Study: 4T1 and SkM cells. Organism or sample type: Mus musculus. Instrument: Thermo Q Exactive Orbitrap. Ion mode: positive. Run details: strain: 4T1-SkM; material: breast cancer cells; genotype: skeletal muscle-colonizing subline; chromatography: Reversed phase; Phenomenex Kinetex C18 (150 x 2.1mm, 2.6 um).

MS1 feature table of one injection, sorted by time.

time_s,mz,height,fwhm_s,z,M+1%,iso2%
39,402.755,1.5e5,3,-,-,-
39,598.660,1.4e5,3,-,-,-
39,226.862,1.4e5,1,-,-,-
39,386.808,1.2e5,2,-,-,-
39,114.893,1.1e5,2,-,-,-
39,638.628,9.9e4,2,-,-,-
39,300.816,8.2e4,2,-,-,-
39,696.588,6.3e4,3,-,-,-
40,154.880,4.7e5,2,-,-,-
40,112.896,3.8e5,2,-,-,-
40,518.672,3.3e5,2,-,-,-
40,414.735,3.2e5,3,-,-,-
40,143.988,3.1e5,3,-,-,-
40,156.877,3.1e5,2,-,-,-
40,672.560,2.5e5,1,-,-,-
40,790.473,1.7e5,1,-,-,-
40,416.732,1.6e5,3,-,-,-
40,128.068,1.5e5,1,-,-,-
40,100.917,1.3e5,2,-,-,-
40,788.477,1.3e5,2,-,-,-
40,338.050,1.2e5,2,-,-,-
40,476.687,1.1e5,2,-,-,-
40,285.995,1.1e5,2,-,-,-
40,636.588,1.0e5,2,-,-,-
40,262.811,9.4e4,1,-,-,-
40,716.576,7.1e4,2,-,-,-
40,552.604,4.6e5,1,-,-,-
40,512.681,4.6e5,2,-,-,-
40,504.628,4.5e5,2,-,-,-
40,450.664,4.5e5,1,-,-,-
40,782.441,4.4e5,1,-,-,-
40,632.593,4.2e5,2,-,-,-
40,610.563,4.2e5,1,-,-,-
40,784.438,4.2e5,1,-,-,-
40,690.553,4.1e5,2,-,-,-
40,564.584,4.0e5,1,-,-,-
40,274.839,4.0e5,5,-,-,-
40,508.623,4.0e5,2,-,-,-
40,630.596,3.9e5,2,-,-,-
40,284.841,3.9e5,3,-,-,-
40,662.530,3.9e5,1,-,-,-
40,392.706,3.9e5,2,-,-,-
40,472.694,3.8e5,3,-,-,-
40,298.818,3.8e5,3,-,-,-
40,444.673,3.8e5,2,-,-,-
40,780.445,3.7e5,1,-,-,-
40,668.522,3.7e5,1,-,-,-
40,544.616,3.6e5,1,-,-,-
40,688.555,3.5e5,2,-,-,-
40,169.058,3.5e5,3,-,-,-
40,378.729,3.3e5,2,-,-,-
40,354.779,3.3e5,3,-,-,-
40,624.540,3.1e5,1,-,-,-
40,576.631,3.1e5,2,-,-,-
40,692.550,3.1e5,2,-,-,-
40,562.587,3.0e5,2,-,-,-
40,566.581,2.9e5,2,-,-,-
40,722.486,2.9e5,1,-,-,-
40,622.543,2.9e5,1,-,-,-
40,460.714,2.9e5,2,-,-,-
40,334.747,2.7e5,2,-,-,-
40,724.483,2.6e5,1,-,-,-
40,530.652,2.6e5,2,-,-,-
40,634.590,2.5e5,2,-,-,-
40,570.640,2.5e5,2,-,-,-
40,608.612,2.5e5,2,-,-,-
40,474.690,2.4e5,2,-,-,-
40,620.546,2.3e5,1,-,-,-
40,202.856,2.3e5,2,-,-,-
40,842.443,2.2e5,1,-,-,-
40,320.770,2.2e5,1,-,-,-
40,470.696,2.2e5,3,-,-,-
40,240.859,2.1e5,5,-,-,-
40,682.499,2.1e5,1,-,-,-
40,412.738,2.0e5,3,-,-,-
40,532.649,2.0e5,2,-,-,-
40,680.502,2.0e5,1,-,-,-
40,602.574,1.9e5,1,-,-,-
40,844.441,1.9e5,1,-,-,-
40,706.526,1.8e5,2,-,-,-
40,612.606,1.8e5,2,-,-,-
40,264.013,1.8e5,2,-,-,-
40,502.632,1.8e5,1,-,-,-
40,510.620,1.8e5,1,-,-,-
40,786.482,1.8e5,1,-,-,-
40,590.608,1.7e5,2,-,-,-
40,568.579,1.7e5,1,-,-,-
40,846.438,1.6e5,2,-,-,-
40,668.568,1.6e5,1,-,-,-
40,219.026,1.6e5,2,-,-,-
40,694.547,1.6e5,2,-,-,-
40,670.518,1.5e5,1,-,-,-
40,164.029,1.5e5,3,-,-,-
40,528.655,1.5e5,2,-,-,-
40,648.567,1.4e5,2,-,-,-
40,452.661,1.3e5,1,-,-,-
40,670.564,1.3e5,2,-,-,-
40,145.985,1.2e5,2,-,-,-
40,628.599,1.2e5,2,-,-,-
40,646.570,1.2e5,1,-,-,-
